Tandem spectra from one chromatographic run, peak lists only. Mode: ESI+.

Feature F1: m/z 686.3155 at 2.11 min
155.0792 (7)
174.0553 (4)
226.1519 (5)
244.1633 (30)
245.1707 (4)
301.1856 (23)
398.2373 (100)
399.2402 (20)
622.0248 (5)
686.3160 (64)

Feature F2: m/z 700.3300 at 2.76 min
155.0770 (5)
174.0540 (4)
258.1800 (40)
289.0805 (4)
315.2018 (21)
316.2034 (8)
412.2522 (100)
413.2560 (21)
622.0217 (4)
700.3309 (58)

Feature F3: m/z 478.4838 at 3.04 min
84.0804 (18)
129.1001 (100)
147.1101 (11)
185.0915 (13)
215.1352 (16)
226.1176 (15)
234.1428 (17)
244.1240 (24)

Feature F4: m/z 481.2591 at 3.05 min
84.0803 (2)
86.0967 (3)
129.1001 (17)
147.1095 (2)
185.0884 (3)
213.0917 (4)
215.1400 (3)
226.1170 (3)
234.1434 (4)
481.2593 (100)

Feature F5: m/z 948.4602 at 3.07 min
227.0639 (25)
245.0749 (21)
288.1167 (20)
301.1465 (16)
316.1124 (100)
317.1140 (15)
387.1487 (58)
388.1526 (16)
486.2156 (12)
948.4596 (18)

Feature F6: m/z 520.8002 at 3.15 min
70.0655 (33)
127.0851 (100)
133.0843 (39)
155.0795 (65)
169.1304 (31)
197.1290 (51)
248.1570 (30)
284.1599 (25)
330.1568 (30)
413.1978 (62)

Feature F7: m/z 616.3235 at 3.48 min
311.9392 (12)
331.9523 (18)
393.9670 (31)
413.9749 (22)
415.9711 (15)
455.9875 (20)
475.9862 (27)
477.9868 (62)
540.0045 (100)
558.0140 (57)

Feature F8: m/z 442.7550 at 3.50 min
129.1004 (16)
143.0793 (15)
180.0693 (18)
195.0890 (100)
201.1202 (18)
243.0970 (47)
244.1041 (15)
284.1317 (17)
440.2044 (66)
441.2074 (28)

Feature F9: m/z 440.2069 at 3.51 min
86.0944 (8)
180.0655 (13)
195.0884 (100)
196.0933 (22)
201.1193 (8)
215.0816 (13)
243.0978 (52)
244.1041 (13)
284.1369 (22)
440.2077 (56)

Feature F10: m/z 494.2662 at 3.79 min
491.2562 (10)
491.7592 (10)
494.2688 (100)

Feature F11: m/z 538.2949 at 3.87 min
218.0970 (3)
262.1236 (3)
535.2827 (9)
535.7887 (5)
536.2955 (3)
538.2920 (100)

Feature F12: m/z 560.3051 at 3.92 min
557.3036 (5)
557.7920 (5)
560.3065 (100)

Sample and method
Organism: Homo sapiens
Mass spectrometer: impact
Study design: Metabolomics of intestinal biopsies from people with inflammatory bowel disease (IBD), sampled at several time points. Runs include blanks, solvent tests, standard mixes and a pooled QC alongside the biopsy samples.
Run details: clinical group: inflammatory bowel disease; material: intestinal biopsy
